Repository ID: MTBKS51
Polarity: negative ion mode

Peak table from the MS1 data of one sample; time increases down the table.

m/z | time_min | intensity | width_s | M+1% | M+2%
267.789 | 15.64 | 1.1e1 | 5 | - | -
136.892 | 15.64 | 3.5e1 | 8 | - | -
308.751 | 15.64 | 2.6e1 | 5 | - | -
197.859 | 15.64 | 1.7e1 | 6 | - | -
388.705 | 15.64 | 8.1e0 | 5 | - | -
732.502 | 15.64 | 8.1e0 | 8 | - | -
628.451 | 15.65 | 1.1e1 | 4 | - | -
123.906 | 15.65 | 1.1e1 | 12 | - | -
381.274 | 15.66 | 2.2e1 | 3 | - | -
184.867 | 15.66 | 2.0e1 | 6 | - | -
707.473 | 15.67 | 2.7e1 | 8 | - | -
374.716 | 15.67 | 1.5e1 | 3 | - | -
169.877 | 15.68 | 1.4e1 | 4 | - | -
210.821 | 15.69 | 1.5e1 | 6 | - | -
425.281 | 15.70 | 1.6e1 | 4 | - | -
806.584 | 15.70 | 7.8e0 | 3 | - | -
241.795 | 15.70 | 6.7e0 | 5 | - | -
174.867 | 15.70 | 2.5e1 | 10 | - | -
272.790 | 15.70 | 2.1e1 | 5 | - | -
471.327 | 15.71 | 1.3e1 | 5 | - | -
293.177 | 15.72 | 3.6e1 | 4 | - | -
308.753 | 15.73 | 2.6e1 | 8 | - | -
715.179 | 15.73 | 6.7e0 | 4 | - | -
169.874 | 15.74 | 1.3e1 | 4 | - | -
135.896 | 15.75 | 1.2e1 | 4 | - | -
174.860 | 15.75 | 2.2e1 | 6 | - | -
222.849 | 15.75 | 6.6e0 | 3 | - | -
487.629 | 15.76 | 1.0e1 | 5 | - | -
234.819 | 15.77 | 2.7e1 | 5 | - | -
374.710 | 15.77 | 1.4e1 | 4 | - | -
120.895 | 15.77 | 8.1e0 | 5 | - | -
167.869 | 15.77 | 8.1e0 | 5 | - | -
293.183 | 15.78 | 3.6e1 | 5 | - | -
925.220 | 15.78 | 2.1e1 | 13 | - | -
310.745 | 15.78 | 1.3e1 | 7 | - | -
198.867 | 15.79 | 2.0e1 | 4 | - | -
357.157 | 15.80 | 2.5e1 | 4 | - | -
714.176 | 15.80 | 1.5e1 | 5 | - | -
613.392 | 15.81 | 3.0e1 | 4 | - | -
169.878 | 15.81 | 1.3e1 | 6 | - | -
390.704 | 15.81 | 1.1e1 | 4 | - | -
144.924 | 15.84 | 3.8e1 | 28 | - | -
325.185 | 15.84 | 3.4e1 | 17 | - | -
118.905 | 15.84 | 1.5e1 | 3 | - | -
427.180 | 15.84 | 1.2e1 | 4 | - | -
492.106 | 15.85 | 1.3e1 | 8 | - | -
299.258 | 15.85 | 1.2e1 | 6 | - | -
274.786 | 15.86 | 2.3e1 | 6 | - | -
236.820 | 15.86 | 1.2e1 | 5 | - | -
272.786 | 15.86 | 2.0e1 | 4 | - | -
409.279 | 15.87 | 2.3e1 | 5 | - | -
926.248 | 15.87 | 1.7e1 | 4 | - | -
198.864 | 15.87 | 1.6e1 | 3 | - | -
283.781 | 15.88 | 2.3e1 | 3 | - | -
805.626 | 15.88 | 2.1e1 | 6 | - | -
316.780 | 15.89 | 1.6e1 | 3 | - | -
294.178 | 15.89 | 1.4e1 | 3 | - | -
708.471 | 15.89 | 1.3e1 | 5 | - | -
705.481 | 15.89 | 1.1e1 | 3 | - | -
293.185 | 15.90 | 3.6e1 | 4 | - | -
465.329 | 15.90 | 2.8e1 | 4 | - | -
183.854 | 15.90 | 1.2e1 | 5 | - | -
136.893 | 15.91 | 3.6e1 | 14 | - | -
713.191 | 15.91 | 2.5e1 | 3 | - | -
214.864 | 15.91 | 8.9e0 | 6 | - | -
494.109 | 15.91 | 8.3e0 | 4 | - | -
234.821 | 15.92 | 3.7e1 | 4 | - | -
201.860 | 15.93 | 3.1e1 | 8 | - | -
406.271 | 15.93 | 2.7e1 | 6 | - | -
185.865 | 15.93 | 1.4e1 | 9 | - | -
123.905 | 15.93 | 1.1e1 | 8 | - | -
172.864 | 15.94 | 1.3e1 | 8 | - | -
714.195 | 15.94 | 1.2e1 | 6 | - | -
162.839 | 15.94 | 1.2e1 | 5 | - | -
383.698 | 15.94 | 8.1e0 | 5 | - | -
123.897 | 15.95 | 6.1e0 | 3 | - | -
308.757 | 15.96 | 2.2e1 | 6 | - | -
374.708 | 15.96 | 1.2e1 | 4 | - | -
299.772 | 15.96 | 9.1e0 | 4 | - | -
925.232 | 15.97 | 2.5e1 | 6 | - | -
805.602 | 15.97 | 2.0e1 | 3 | - | -
1002.286 | 15.97 | 9.1e0 | 3 | - | -
499.365 | 15.97 | 2.5e1 | 5 | - | -
707.449 | 15.97 | 1.6e1 | 9 | - | -
160.840 | 15.97 | 1.5e1 | 4 | - | -
174.867 | 15.97 | 1.5e1 | 4 | - | -
197.815 | 15.98 | 2.0e1 | 6 | - | -
120.900 | 15.98 | 8.1e0 | 4 | - | -
236.817 | 15.99 | 1.8e1 | 3 | - | -
198.859 | 15.99 | 1.6e1 | 5 | - | -
425.117 | 15.99 | 9.1e0 | 4 | - | -
451.317 | 16.00 | 1.7e1 | 6 | - | -
118.904 | 16.00 | 1.2e1 | 7 | - | -
485.284 | 16.01 | 3.1e1 | 7 | - | -
713.177 | 16.01 | 2.3e1 | 6 | - | -
195.813 | 16.02 | 1.3e1 | 12 | - | -
299.784 | 16.02 | 2.0e1 | 5 | - | -
197.853 | 16.02 | 1.5e1 | 3 | - | -
325.186 | 16.03 | 3.5e1 | 5 | - | -
339.190 | 16.03 | 1.6e1 | 5 | - | -
655.499 | 16.04 | 3.1e1 | 3 | - | -
118.929 | 16.04 | 2.8e1 | 2 | - | -
114.937 | 16.04 | 2.3e1 | 4 | - | -
468.324 | 16.06 | 1.6e1 | 6 | - | -
726.440 | 16.06 | 9.1e0 | 3 | - | -
406.272 | 16.07 | 3.1e1 | 13 | - | -
569.387 | 16.07 | 1.2e1 | 6 | - | -
120.904 | 16.07 | 8.1e0 | 4 | - | -
201.859 | 16.08 | 3.5e1 | 17 | - | -
202.858 | 16.08 | 1.6e1 | 5 | - | -
692.546 | 16.08 | 1.2e1 | 6 | - | -
691.566 | 16.08 | 1.2e1 | 3 | - | -
293.182 | 16.08 | 3.7e1 | 27 | - | -
326.194 | 16.08 | 8.1e0 | 5 | - | -
805.618 | 16.09 | 2.7e1 | 6 | - | -
184.866 | 16.11 | 2.7e1 | 8 | - | -
698.520 | 16.11 | 8.1e0 | 5 | - | -
613.416 | 16.12 | 8.2e0 | 5 | - | -
125.927 | 16.13 | 3.8e1 | 5 | - | -
485.290 | 16.13 | 2.5e1 | 3 | - | -
707.475 | 16.13 | 1.7e1 | 4 | - | -
265.159 | 16.13 | 1.1e1 | 5 | - | -
169.881 | 16.13 | 8.1e0 | 5 | - | -
183.867 | 16.13 | 6.1e0 | 6 | - | -
325.185 | 16.14 | 3.8e1 | 18 | - | -
174.866 | 16.15 | 1.3e1 | 5 | - | -
901.654 | 16.15 | 9.1e0 | 2 | - | -
806.611 | 16.16 | 1.9e1 | 6 | - | -
190.860 | 16.16 | 7.1e0 | 5 | - | -
197.809 | 16.17 | 2.2e1 | 10 | - | -
132.869 | 16.17 | 1.4e1 | 17 | - | -
451.326 | 16.18 | 1.7e1 | 3 | - | -
118.896 | 16.18 | 8.8e0 | 4 | - | -
114.938 | 16.19 | 2.9e1 | 3 | - | -
198.861 | 16.19 | 2.1e1 | 6 | - | -
197.861 | 16.20 | 1.8e1 | 5 | - | -
308.752 | 16.20 | 1.6e1 | 4 | - | -
102.948 | 16.21 | 1.7e1 | 6 | - | -
493.379 | 16.21 | 5.1e0 | 4 | - | -
218.829 | 16.22 | 2.3e1 | 10 | - | -
482.344 | 16.22 | 2.1e1 | 5 | - | -
141.924 | 16.23 | 9.7e0 | 6 | - | -
123.907 | 16.23 | 8.1e0 | 5 | - | -
184.867 | 16.24 | 3.0e1 | 5 | - | -
714.188 | 16.24 | 1.5e1 | 4 | - | -
485.295 | 16.24 | 2.7e1 | 7 | - | -
459.341 | 16.25 | 8.1e0 | 4 | - | -
627.437 | 16.26 | 2.3e1 | 5 | - | -
691.532 | 16.26 | 1.7e1 | 5 | - | -
806.619 | 16.26 | 1.6e1 | 4 | - | -
118.904 | 16.26 | 1.4e1 | 6 | - | -
845.605 | 16.26 | 7.1e0 | 5 | - | -
713.177 | 16.27 | 2.7e1 | 10 | - | -
118.925 | 16.27 | 1.3e1 | 5 | - | -
585.371 | 16.27 | 6.6e0 | 6 | - | -
218.824 | 16.28 | 2.7e1 | 7 | - | -
805.628 | 16.29 | 3.2e1 | 5 | - | -
141.923 | 16.29 | 9.8e0 | 5 | - | -
174.864 | 16.29 | 9.1e0 | 4 | - | -
216.850 | 16.30 | 2.1e1 | 3 | - | -
233.152 | 16.30 | 7.6e0 | 5 | - | -
667.515 | 16.30 | 2.1e1 | 4 | - | -
925.252 | 16.30 | 1.8e1 | 4 | - | -
697.496 | 16.31 | 1.8e1 | 7 | - | -
114.933 | 16.31 | 1.5e1 | 5 | - | -
197.811 | 16.32 | 2.9e1 | 4 | - | -
496.337 | 16.33 | 9.1e0 | 3 | - | -
160.918 | 16.33 | 9.0e0 | 5 | - | -
638.282 | 16.35 | 2.9e1 | 5 | - | -
639.271 | 16.35 | 1.7e1 | 4 | - | -
184.863 | 16.35 | 3.0e1 | 8 | - | -
465.340 | 16.35 | 2.4e1 | 4 | - | -
658.253 | 16.35 | 1.2e1 | 2 | - | -
202.858 | 16.35 | 1.1e1 | 4 | - | -
598.406 | 16.35 | 7.1e0 | 5 | - | -
451.331 | 16.36 | 2.8e1 | 4 | - | -
574.431 | 16.36 | 2.5e1 | 12 | - | -
607.260 | 16.36 | 2.2e1 | 4 | - | -
705.480 | 16.36 | 8.7e0 | 4 | - | -
184.868 | 16.37 | 3.0e1 | 3 | - | -
162.840 | 16.37 | 2.5e1 | 17 | - | -
114.935 | 16.37 | 1.8e1 | 8 | - | -
123.907 | 16.37 | 1.1e1 | 4 | - | -
234.821 | 16.38 | 3.7e1 | 3 | - | -
806.619 | 16.39 | 3.0e1 | 5 | - | -
902.673 | 16.39 | 1.7e1 | 4 | - | -
692.534 | 16.39 | 1.2e1 | 4 | - | -
717.463 | 16.39 | 8.1e0 | 4 | - | -
955.548 | 16.40 | 3.4e1 | 4 | - | -
220.830 | 16.40 | 9.1e0 | 6 | - | -
801.432 | 16.41 | 2.7e1 | 3 | - | -
199.803 | 16.41 | 1.6e1 | 4 | - | -
118.931 | 16.41 | 1.4e1 | 3 | - | -
485.277 | 16.41 | 2.4e1 | 4 | - | -
202.852 | 16.41 | 1.2e1 | 4 | - | -
882.484 | 16.42 | 2.8e1 | 5 | - | -
299.250 | 16.42 | 1.3e1 | 4 | - | -
197.809 | 16.44 | 3.6e1 | 7 | - | -
901.664 | 16.44 | 3.1e1 | 5 | - | -
184.866 | 16.44 | 2.9e1 | 11 | - | -
167.872 | 16.44 | 1.1e1 | 4 | - | -
805.614 | 16.45 | 3.7e1 | 8 | - | -
481.329 | 16.45 | 2.0e1 | 5 | - | -
195.814 | 16.46 | 2.6e1 | 5 | - | -
465.346 | 16.46 | 2.1e1 | 4 | - | -
407.281 | 16.46 | 1.5e1 | 4 | - | -
162.842 | 16.46 | 2.6e1 | 10 | - | -
845.621 | 16.46 | 1.1e1 | 2 | - | -
135.896 | 16.47 | 1.6e1 | 6 | - | -
236.818 | 16.47 | 1.5e1 | 3 | - | -
132.926 | 16.47 | 1.1e1 | 10 | - | -
789.209 | 16.47 | 9.1e0 | 5 | - | -
467.323 | 16.48 | 2.1e1 | 4 | - | -
118.927 | 16.48 | 1.7e1 | 4 | - | -
265.157 | 16.48 | 8.1e0 | 3 | - | -
720.452 | 16.48 | 4.1e0 | 4 | - | -
184.862 | 16.49 | 2.2e1 | 4 | - | -
925.245 | 16.50 | 2.7e1 | 6 | - | -
102.940 | 16.51 | 1.7e1 | 6 | - | -
339.202 | 16.51 | 1.1e1 | 4 | - | -
927.259 | 16.51 | 7.5e0 | 7 | - | -
465.333 | 16.52 | 2.9e1 | 9 | - | -
160.846 | 16.52 | 2.2e1 | 12 | - | -
613.459 | 16.53 | 3.2e1 | 9 | - | -
682.495 | 16.53 | 1.3e1 | 3 | - | -
409.275 | 16.53 | 1.1e1 | 2 | - | -
120.997 | 16.54 | 2.0e1 | 4 | - | -
406.274 | 16.56 | 3.7e1 | 10 | - | -
293.186 | 16.56 | 2.3e1 | 6 | - | -
132.867 | 16.56 | 1.2e1 | 8 | - | -
195.813 | 16.57 | 2.6e1 | 6 | - | -
164.838 | 16.57 | 8.1e0 | 3 | - | -
505.213 | 16.57 | 3.3e0 | 4 | - | -
263.162 | 16.57 | 2.6e1 | 5 | - | -
113.928 | 16.58 | 3.5e1 | 5 | - | -
293.181 | 16.58 | 2.4e1 | 4 | - | -
162.838 | 16.58 | 1.4e1 | 5 | - | -
1001.290 | 16.58 | 1.1e1 | 4 | - | -
263.167 | 16.59 | 2.3e1 | 8 | - | -
132.992 | 16.59 | 1.1e1 | 6 | - | -
887.717 | 16.59 | 8.1e0 | 6 | - | -
713.485 | 16.60 | 3.8e1 | 9 | - | -
902.668 | 16.60 | 2.8e1 | 8 | - | -
218.824 | 16.61 | 2.4e1 | 4 | - | -
454.324 | 16.62 | 1.3e1 | 4 | - | -
691.533 | 16.63 | 2.2e1 | 12 | - | -
759.623 | 16.63 | 1.7e1 | 4 | - | -
685.485 | 16.63 | 1.5e1 | 3 | - | -
713.188 | 16.64 | 2.7e1 | 4 | - | -
114.936 | 16.64 | 1.2e1 | 5 | - | -
234.821 | 16.65 | 3.1e1 | 4 | - | -
141.920 | 16.65 | 4.1e0 | 4 | - | -
201.860 | 16.66 | 3.4e1 | 4 | - | -
102.931 | 16.66 | 1.2e1 | 4 | - | -
325.192 | 16.67 | 2.8e1 | 4 | - | -
713.174 | 16.67 | 2.3e1 | 6 | - | -
681.513 | 16.68 | 2.8e1 | 9 | - | -
916.700 | 16.68 | 8.1e0 | 5 | - | -
180.837 | 16.68 | 5.1e0 | 4 | - | -
807.619 | 16.70 | 3.1e1 | 6 | - | -
184.863 | 16.70 | 2.6e1 | 6 | - | -
481.336 | 16.70 | 1.7e1 | 6 | - | -
114.936 | 16.70 | 1.3e1 | 12 | - | -
714.178 | 16.70 | 1.2e1 | 5 | - | -
114.931 | 16.71 | 1.3e1 | 5 | - | -
486.293 | 16.72 | 1.2e1 | 7 | - | -
233.160 | 16.72 | 8.1e0 | 4 | - | -
168.982 | 16.73 | 7.7e0 | 4 | - | -
184.868 | 16.74 | 2.3e1 | 3 | - | -
459.343 | 16.74 | 9.1e0 | 5 | - | -
201.857 | 16.74 | 2.9e1 | 6 | - | -
423.329 | 16.74 | 2.2e1 | 5 | - | -
518.967 | 16.74 | 9.1e0 | 4 | - | -
653.506 | 16.75 | 1.2e1 | 3 | - | -
102.935 | 16.76 | 1.2e1 | 7 | - | -
218.827 | 16.77 | 2.4e1 | 7 | - | -
256.096 | 16.77 | 6.1e0 | 5 | - | -
144.923 | 16.78 | 3.5e1 | 16 | - | -
709.558 | 16.78 | 1.3e1 | 6 | - | -
182.995 | 16.78 | 1.1e1 | 6 | - | -
293.180 | 16.79 | 2.4e1 | 5 | - | -
277.141 | 16.79 | 1.3e1 | 3 | - | -
150.893 | 16.79 | 7.1e0 | 4 | - | -
234.823 | 16.79 | 3.2e1 | 3 | - | -
691.530 | 16.79 | 2.9e1 | 9 | - | -
713.181 | 16.79 | 2.3e1 | 5 | - | -
197.811 | 16.79 | 1.7e1 | 6 | - | -
437.338 | 16.80 | 2.5e1 | 3 | - | -
197.806 | 16.80 | 1.2e1 | 11 | - | -
160.848 | 16.80 | 1.0e1 | 5 | - | -
125.925 | 16.81 | 1.9e1 | 3 | - | -
645.514 | 16.81 | 1.2e1 | 4 | - | -
486.283 | 16.81 | 9.9e0 | 6 | - | -
176.840 | 16.81 | 5.1e0 | 6 | - | -
144.926 | 16.82 | 3.4e1 | 5 | - | -
926.229 | 16.82 | 2.3e1 | 3 | - | -
807.615 | 16.82 | 2.0e1 | 7 | - | -
808.629 | 16.82 | 1.1e1 | 4 | - | -
453.324 | 16.82 | 1.0e1 | 5 | - | -
120.897 | 16.82 | 7.1e0 | 5 | - | -
735.175 | 16.83 | 8.1e0 | 5 | - | -
759.607 | 16.84 | 2.4e1 | 9 | - | -
653.504 | 16.84 | 1.2e1 | 5 | - | -
573.439 | 16.84 | 1.1e1 | 7 | - | -
684.512 | 16.85 | 2.0e1 | 5 | - | -
713.490 | 16.85 | 1.8e1 | 4 | - | -
671.508 | 16.85 | 1.4e1 | 7 | - | -
1002.254 | 16.85 | 7.1e0 | 4 | - | -
524.342 | 16.85 | 6.1e0 | 3 | - | -
925.230 | 16.86 | 3.5e1 | 9 | - | -
263.166 | 16.86 | 3.0e1 | 8 | - | -
467.324 | 16.86 | 2.3e1 | 3 | - | -
901.656 | 16.86 | 1.8e1 | 7 | - | -
145.920 | 16.86 | 8.1e0 | 6 | - | -
168.988 | 16.86 | 7.1e0 | 6 | - | -
132.989 | 16.87 | 8.1e0 | 8 | - | -
406.272 | 16.88 | 3.4e1 | 8 | - | -
234.821 | 16.89 | 3.3e1 | 6 | - | -
452.328 | 16.89 | 3.1e1 | 6 | - | -
220.811 | 16.89 | 1.0e1 | 4 | - | -
917.673 | 16.89 | 8.1e0 | 4 | - | -
368.982 | 16.90 | 8.7e0 | 6 | - | -
760.617 | 16.90 | 2.0e1 | 7 | - | -
831.607 | 16.90 | 1.0e1 | 5 | - | -
815.598 | 16.90 | 7.1e0 | 5 | - | -
713.175 | 16.91 | 3.1e1 | 6 | - | -
218.825 | 16.91 | 2.5e1 | 4 | - | -
692.542 | 16.92 | 1.6e1 | 5 | - | -
118.900 | 16.92 | 1.4e1 | 5 | - | -
481.335 | 16.93 | 3.0e1 | 3 | - | -
132.868 | 16.93 | 7.8e0 | 5 | - | -
201.862 | 16.94 | 2.9e1 | 3 | - | -
763.588 | 16.94 | 1.4e1 | 5 | - | -
929.696 | 16.94 | 1.0e1 | 3 | - | -
406.268 | 16.95 | 2.8e1 | 4 | - | -
691.536 | 16.95 | 2.7e1 | 4 | - | -
926.250 | 16.95 | 1.7e1 | 5 | - | -
902.651 | 16.95 | 1.4e1 | 10 | - | -
917.651 | 16.96 | 1.2e1 | 3 | - | -
160.915 | 16.96 | 9.1e0 | 5 | - | -
541.409 | 16.97 | 8.7e0 | 4 | - | -
485.285 | 16.98 | 3.8e1 | 7 | - | -
573.294 | 16.98 | 3.6e1 | 4 | - | -
675.360 | 16.98 | 2.7e1 | 3 | - | -
776.376 | 16.98 | 9.1e0 | 4 | - | -
709.368 | 16.99 | 3.4e1 | 3 | - | -
717.394 | 16.99 | 3.0e1 | 4 | - | -
779.362 | 16.99 | 2.1e1 | 4 | - | -
171.099 | 16.99 | 1.4e1 | 3 | - | -
789.582 | 16.99 | 1.2e1 | 6 | - | -
125.926 | 16.99 | 1.0e1 | 6 | - | -
756.435 | 17.00 | 2.7e1 | 4 | - | -
742.387 | 17.00 | 1.3e1 | 3 | - | -
676.354 | 17.00 | 1.1e1 | 4 | - | -
778.389 | 17.01 | 1.9e1 | 3 | - | -
844.483 | 17.01 | 1.5e1 | 4 | - | -
629.300 | 17.01 | 6.1e0 | 4 | - | -
901.661 | 17.01 | 2.3e1 | 6 | - | -
763.547 | 17.01 | 1.4e1 | 4 | - | -
452.321 | 17.02 | 3.6e1 | 6 | - | -
407.253 | 17.02 | 1.4e1 | 5 | - | -
325.185 | 17.03 | 2.2e1 | 2 | - | -
760.617 | 17.03 | 1.7e1 | 4 | - | -
120.900 | 17.03 | 1.0e1 | 7 | - | -
132.992 | 17.03 | 8.1e0 | 6 | - | -
998.563 | 17.04 | 2.8e1 | 3 | - | -
1049.571 | 17.04 | 2.4e1 | 5 | 71 | -
145.927 | 17.04 | 8.1e0 | 7 | - | -
160.847 | 17.05 | 2.7e1 | 3 | - | -
808.654 | 17.05 | 1.4e1 | 3 | - | -
176.847 | 17.05 | 1.1e1 | 4 | - | -
568.444 | 17.05 | 1.0e1 | 3 | - | -
197.812 | 17.06 | 2.7e1 | 6 | - | -
492.106 | 17.06 | 1.0e1 | 4 | - | -
843.429 | 17.06 | 8.1e0 | 4 | - | -
184.864 | 17.07 | 2.5e1 | 26 | - | -
870.502 | 17.07 | 2.4e1 | 7 | - | -
709.534 | 17.07 | 2.0e1 | 7 | - | -
114.937 | 17.07 | 1.6e1 | 8 | - | -
265.152 | 17.07 | 9.1e0 | 4 | - | -
613.457 | 17.07 | 9.1e0 | 7 | - | -
698.514 | 17.07 | 3.3e1 | 4 | - | -
118.899 | 17.07 | 2.7e1 | 9 | - | -
645.507 | 17.07 | 1.4e1 | 5 | - | -
764.575 | 17.07 | 1.3e1 | 11 | - | -
834.502 | 17.07 | 5.1e0 | 5 | - | -
973.545 | 17.08 | 2.5e1 | 5 | - | -
137.892 | 17.08 | 1.7e1 | 8 | - | -
102.933 | 17.08 | 1.5e1 | 9 | - | -
627.438 | 17.08 | 9.1e0 | 5 | - | -
714.485 | 17.08 | 8.1e0 | 7 | - | -
885.473 | 17.08 | 8.1e0 | 5 | - | -
198.844 | 17.08 | 7.0e0 | 4 | - | -
875.468 | 17.09 | 3.0e1 | 7 | - | -
681.524 | 17.09 | 2.4e1 | 9 | - | -
655.496 | 17.09 | 1.4e1 | 4 | - | -
859.579 | 17.09 | 1.0e1 | 5 | - | -
118.930 | 17.10 | 1.1e1 | 9 | - | -
684.506 | 17.11 | 1.5e1 | 4 | - | -
720.474 | 17.11 | 1.2e1 | 4 | - | -
